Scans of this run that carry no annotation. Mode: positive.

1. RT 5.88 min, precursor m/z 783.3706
-----
301.1610 : 146
283.1504 : 547
269.1349 : 79
253.1399 : 106
237.1087 : 67
207.0983 : 999
184.0728 : 190
177.0878 : 923
163.0721 : 68
99.0802 : 70
-----

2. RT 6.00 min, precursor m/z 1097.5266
-----
660.3280 : 131
659.3221 : 999
543.2386 : 36
461.1924 : 107
439.2089 : 88
399.1974 : 129
283.1145 : 38
-----

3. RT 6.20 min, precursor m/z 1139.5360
-----
702.3347 : 128
701.3317 : 999
641.3113 : 51
585.2490 : 65
461.1916 : 249
127.0385 : 34
99.0801 : 76
-----

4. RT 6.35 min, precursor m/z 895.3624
-----
460.1791 : 36
459.1761 : 289
297.0688 : 100
296.0643 : 999
-----

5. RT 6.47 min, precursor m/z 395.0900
-----
372.0739 : 314
367.1888 : 130
367.0688 : 308
354.0636 : 85
350.0618 : 97
349.0581 : 999
331.0472 : 122
313.0362 : 68
249.0740 : 83
69.0714 : 97
-----

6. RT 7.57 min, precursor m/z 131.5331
-----
115.9636 : 136
112.0175 : 255
111.0199 : 999
110.0200 : 59
100.0137 : 64
98.0069 : 91
97.0093 : 363
89.0016 : 114
88.0040 : 497
86.0961 : 134
-----

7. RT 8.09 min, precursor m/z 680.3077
-----
680.3062 : 320
637.2909 : 240
610.2626 : 166
609.2593 : 766
466.1338 : 133
465.1304 : 999
438.1428 : 238
421.1411 : 138
412.1555 : 355
364.0708 : 128
-----

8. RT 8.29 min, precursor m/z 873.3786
-----
557.2879 : 77
355.0800 : 79
313.0697 : 378
285.0749 : 70
276.0937 : 69
275.0905 : 999
274.0829 : 332
244.2177 : 103
231.0645 : 73
187.1476 : 59
-----

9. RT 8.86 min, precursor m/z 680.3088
-----
680.3089 : 337
637.2906 : 260
610.2626 : 185
609.2593 : 850
466.1332 : 155
465.1306 : 999
438.1428 : 197
421.1404 : 126
412.1556 : 367
364.0709 : 129
-----

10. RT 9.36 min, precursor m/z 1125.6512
-----
1125.6503 : 999
846.4125 : 74
845.4087 : 316
801.5435 : 30
683.3579 : 23
567.1872 : 54
521.3067 : 70
509.1460 : 60
347.0934 : 57
85.0269 : 20
-----

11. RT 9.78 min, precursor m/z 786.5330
-----
333.0958 : 31
185.0763 : 144
184.0727 : 999
124.9994 : 47
86.0961 : 110
-----

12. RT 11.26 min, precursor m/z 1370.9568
-----
664.4540 : 271
663.4506 : 689
608.3922 : 157
607.3887 : 433
552.3300 : 161
551.3266 : 498
496.2675 : 290
495.2640 : 999
439.2014 : 452
383.1390 : 148
-----

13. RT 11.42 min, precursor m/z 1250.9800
-----
663.4504 : 167
607.3890 : 230
551.3269 : 294
496.2674 : 106
495.2641 : 689
439.2015 : 423
383.1389 : 180
324.2883 : 283
308.2936 : 286
306.2780 : 999
-----

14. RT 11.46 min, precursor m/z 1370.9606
-----
708.5086 : 76
664.4532 : 106
663.4509 : 474
608.3912 : 75
607.3884 : 324
551.3268 : 453
496.2677 : 192
495.2642 : 999
439.2016 : 471
383.1390 : 140
-----

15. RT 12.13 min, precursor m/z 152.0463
-----
138.9794 : 42
117.9588 : 45
115.9634 : 174
112.0173 : 261
111.0196 : 999
91.0084 : 66
89.0016 : 99
88.0039 : 397
78.9986 : 96
69.9932 : 47
-----

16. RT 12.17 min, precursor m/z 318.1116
-----
318.1119 : 129
313.1060 : 55
295.0955 : 408
290.0901 : 318
277.0851 : 88
273.0851 : 57
272.0797 : 999
254.0687 : 122
236.0573 : 39
229.0740 : 31
-----

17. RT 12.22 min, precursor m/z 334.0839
-----
334.0838 : 379
311.0680 : 240
294.0642 : 80
293.0573 : 999
288.0520 : 900
287.0553 : 69
270.0415 : 798
252.0306 : 80
176.9839 : 78
158.9734 : 136
-----

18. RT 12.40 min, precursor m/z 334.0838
-----
334.0838 : 163
311.0678 : 257
294.0613 : 65
293.0573 : 999
289.0583 : 54
288.0520 : 773
270.0415 : 719
252.0303 : 74
176.9840 : 56
158.9734 : 121
-----

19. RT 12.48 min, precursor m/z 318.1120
-----
295.0953 : 183
290.0902 : 324
278.0470 : 422
276.8968 : 192
273.0415 : 200
272.8539 : 533
272.0797 : 999
254.8437 : 199
253.8802 : 221
244.8588 : 225
-----

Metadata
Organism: Alternaria
Instrument: Q Exactive
Extract: ethyl acetate
Time: 3 weeks
Material: fungal culture extract
Method: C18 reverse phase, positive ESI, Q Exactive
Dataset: Chemical and Genetic Fungal Diversity
